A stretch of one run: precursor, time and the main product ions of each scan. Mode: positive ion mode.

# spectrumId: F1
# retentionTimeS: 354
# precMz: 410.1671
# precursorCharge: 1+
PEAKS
77.062 : 3
80.939 : 3
119.132 : 3
272.100 : 3
363.691 : 4
369.144 : 8
382.247 : 3
387.151 : 30
405.162 : 100

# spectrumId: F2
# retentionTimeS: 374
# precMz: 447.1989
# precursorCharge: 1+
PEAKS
72.901 : 3
169.985 : 3
260.286 : 3
365.149 : 4
380.222 : 3
383.157 : 6
401.167 : 47
419.177 : 100
437.191 : 15
442.194 : 4

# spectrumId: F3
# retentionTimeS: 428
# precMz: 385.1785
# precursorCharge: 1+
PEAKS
57.070 : 4
62.982 : 100
157.879 : 5
231.170 : 9
249.180 : 18
308.221 : 5
317.169 : 18
317.204 : 11
380.454 : 9
385.179 : 74

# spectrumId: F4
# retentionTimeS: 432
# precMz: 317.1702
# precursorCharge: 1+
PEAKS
62.982 : 100
231.169 : 12
249.180 : 15
301.252 : 1
317.171 : 4

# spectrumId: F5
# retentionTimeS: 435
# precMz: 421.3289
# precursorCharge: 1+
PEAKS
57.070 : 9
70.900 : 6
71.086 : 9
80.948 : 7
85.101 : 16
89.060 : 21
90.977 : 6
109.883 : 6
120.055 : 6
133.086 : 10
238.759 : 8
295.681 : 7
298.838 : 7
308.903 : 6
421.332 : 100

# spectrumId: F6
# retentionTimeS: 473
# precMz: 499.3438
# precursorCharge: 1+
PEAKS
57.070 : 100
90.977 : 16
226.950 : 16
267.137 : 17
304.138 : 16
332.102 : 12
333.142 : 35
341.210 : 16
369.204 : 14
425.270 : 24
464.030 : 11

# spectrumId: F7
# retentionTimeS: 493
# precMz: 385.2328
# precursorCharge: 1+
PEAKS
55.984 : 2
62.982 : 100
96.882 : 2
231.169 : 11
249.180 : 13
385.232 : 55

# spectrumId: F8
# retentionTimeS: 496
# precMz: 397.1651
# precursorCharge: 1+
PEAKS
80.948 : 100
85.932 : 3
90.064 : 3
99.109 : 4
148.820 : 4
177.076 : 4
180.981 : 3
226.891 : 5
325.211 : 67
361.188 : 6

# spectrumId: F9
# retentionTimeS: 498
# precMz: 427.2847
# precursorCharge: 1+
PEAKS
57.070 : 89
71.086 : 10
83.086 : 7
99.081 : 9
107.085 : 9
111.081 : 26
133.065 : 8
161.060 : 19
177.091 : 10
199.075 : 21
213.091 : 13
217.159 : 7
219.174 : 8
233.117 : 8
237.127 : 7
241.086 : 21
241.122 : 11
255.139 : 14
259.134 : 9
279.138 : 8
297.148 : 24
301.144 : 13
311.200 : 17
315.160 : 24
353.212 : 30
359.218 : 10
371.222 : 100
409.272 : 10

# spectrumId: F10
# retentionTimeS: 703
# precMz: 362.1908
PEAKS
59.056 : 5
90.977 : 21
110.023 : 6
120.854 : 6
158.964 : 12
198.141 : 6
258.043 : 6
298.103 : 6
362.192 : 100

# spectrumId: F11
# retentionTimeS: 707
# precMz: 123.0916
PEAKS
72.938 : 2
82.065 : 3
90.948 : 2
108.958 : 1
123.092 : 100

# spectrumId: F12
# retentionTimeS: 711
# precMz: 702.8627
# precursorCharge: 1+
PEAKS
52.005 : 1
58.063 : 1
90.977 : 48
158.964 : 57
226.952 : 100
294.938 : 4
362.926 : 10
418.451 : 2
556.726 : 2
648.978 : 2
693.485 : 2

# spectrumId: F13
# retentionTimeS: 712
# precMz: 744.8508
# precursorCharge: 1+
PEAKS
64.978 : 57
79.988 : 3
89.945 : 3
90.977 : 11
158.964 : 4
200.952 : 100
226.952 : 4
275.015 : 3
336.927 : 28
391.660 : 3
404.913 : 8

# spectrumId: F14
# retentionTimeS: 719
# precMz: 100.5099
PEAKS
55.055 : 2
55.935 : 2
56.943 : 2
57.935 : 13
58.933 : 1
58.943 : 5
58.961 : 2
59.061 : 6
59.931 : 100
60.931 : 1
72.081 : 2
72.937 : 40
75.946 : 5
77.941 : 1
88.004 : 2
89.002 : 31
90.948 : 29
93.956 : 7
95.951 : 1
98.007 : 15
98.961 : 1

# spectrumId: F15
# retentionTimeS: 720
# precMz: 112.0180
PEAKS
70.942 : 100
79.997 : 1
88.004 : 3
88.952 : 71
89.002 : 49
97.010 : 1
98.007 : 22
106.963 : 21
107.012 : 1

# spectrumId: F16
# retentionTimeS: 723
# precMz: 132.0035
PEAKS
62.929 : 37
72.937 : 100
73.029 : 5
78.998 : 1
80.993 : 2
88.004 : 44
89.002 : 18
90.903 : 34
90.948 : 73
97.009 : 27
98.007 : 9
99.003 : 34
100.014 : 1
100.024 : 5
103.955 : 3
104.009 : 3
106.015 : 1
108.914 : 5
108.958 : 20
113.964 : 65
115.964 : 6
116.972 : 2
117.959 : 2
118.035 : 2
121.966 : 31
122.019 : 70
126.924 : 3
126.998 : 1

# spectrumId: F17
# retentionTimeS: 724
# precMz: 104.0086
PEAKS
60.987 : 5
62.929 : 35
78.997 : 15
97.008 : 100
99.003 : 9

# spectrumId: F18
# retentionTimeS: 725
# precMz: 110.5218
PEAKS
69.934 : 2
72.937 : 3
77.999 : 17
87.004 : 100
88.004 : 16
90.948 : 5
96.009 : 8
97.010 : 6
99.013 : 1
108.958 : 3

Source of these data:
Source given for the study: environmental samples
Instrument: Q Exactive
Study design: Environmental samples from many habitats (soil, sediment, water, plants, animals) contributed to the Earth Microbiome Project were profiled by untargeted LC-MS/MS. The design is a cross-habitat survey without a single intervention; blanks and QC mixes are included.
Method: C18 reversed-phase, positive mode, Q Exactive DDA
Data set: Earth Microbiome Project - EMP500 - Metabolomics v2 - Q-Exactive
